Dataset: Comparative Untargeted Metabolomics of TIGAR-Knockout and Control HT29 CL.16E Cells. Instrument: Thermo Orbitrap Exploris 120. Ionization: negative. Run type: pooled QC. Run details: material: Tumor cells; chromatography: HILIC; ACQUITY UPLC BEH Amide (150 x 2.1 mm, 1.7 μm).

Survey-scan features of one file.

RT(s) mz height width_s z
105 314.083 1.3e5 112 -
105 343.062 9.4e4 79 -
107 191.050 8.1e4 13 -
107 315.067 1.0e5 105 -
107 398.104 5.6e5 114 -
107 342.077 2.9e5 113 -
107 357.077 1.8e5 110 1
107 303.067 9.5e4 107 -
108 226.047 9.2e4 5 -
108 356.093 1.2e5 109 -
108 240.101 1.6e5 12 -
110 333.112 3.4e5 8 1
111 350.129 1.4e5 108 -
112 277.033 1.2e5 85 -
112 201.034 8.6e4 7 -
112 348.133 4.6e5 107 -
112 212.015 9.8e4 20 -
114 296.066 9.7e4 11 -
116 278.079 9.9e4 8 -
116 277.014 3.4e5 49 -
117 304.107 3.5e5 86 -
117 210.018 2.3e5 25 -
119 160.037 9.6e4 1 -
119 272.046 9.0e4 67 -
119 349.136 7.1e4 86 -
120 231.008 9.5e4 41 -
120 361.096 1.9e5 13 -
121 164.021 6.8e4 55 -
122 370.104 1.3e5 9 -
122 181.051 1.2e5 13 -
122 247.051 9.8e4 28 -
122 289.083 9.1e4 3 -
122 325.120 1.7e5 12 1
123 166.015 1.4e5 25 -
123 274.102 9.5e4 14 -
123 160.037 1.2e5 3 -
123 167.066 9.5e4 89 -
123 161.022 7.2e4 3 -
123 156.060 1.1e5 15 -
125 251.006 8.0e4 22 -
128 216.034 9.3e4 8 -
128 276.030 5.8e5 63 -
128 152.002 2.5e5 10 -
129 179.997 2.2e5 8 -
129 152.986 9.4e4 6 -
131 172.040 3.8e5 29 -
131 367.243 1.4e5 66 1
131 192.042 1.2e5 64 -
131 174.056 8.0e4 25 -
131 173.072 7.4e4 34 -
131 171.056 3.0e5 33 1
131 375.143 1.4e5 110 -
131 283.084 7.4e4 18 -
133 264.063 8.2e4 9 -
134 393.277 7.0e4 52 -
134 206.021 2.7e5 21 -
134 160.037 1.0e5 2 -
135 248.035 7.6e4 30 -
135 180.030 7.4e4 22 -
135 291.160 1.0e5 54 -
135 247.051 7.3e4 13 -
136 154.966 1.4e5 7 -
136 271.228 8.9e4 54 -
136 201.966 1.2e5 7 -
137 275.045 1.4e5 50 -
137 277.144 7.6e4 62 -
138 160.037 1.1e5 1 -
138 185.004 4.6e5 9 -
139 184.010 7.8e4 9 -
140 159.030 1.5e5 21 -
140 160.037 9.4e4 2 -
140 279.029 3.1e5 44 -
141 242.025 5.9e5 20 -
141 197.057 2.8e5 120 -
141 348.064 7.0e4 11 -
141 162.056 1.0e5 14 -
142 178.044 7.1e4 16 -
143 160.037 1.0e5 1 -
144 334.056 3.3e5 28 1
144 241.032 1.6e5 20 -
145 333.063 1.2e5 26 -
145 160.037 1.1e5 2 -
145 277.060 1.2e5 10 -
146 157.077 3.7e5 37 1
147 322.035 1.2e5 48 -
148 273.020 9.0e4 17 -
148 271.023 2.4e5 17 -
150 197.973 1.3e5 96 -
150 238.012 5.6e5 6 1
150 161.022 7.2e4 2 -
150 160.037 1.1e5 3 -
151 287.086 6.0e5 6 1
151 244.100 2.6e5 6 1
151 245.092 7.6e4 5 -
152 201.067 4.1e5 38 -
153 272.035 2.0e5 43 -
153 184.052 1.4e5 14 -
153 194.013 8.9e4 14 -
154 248.080 3.3e5 9 -
154 374.221 1.4e5 20 1
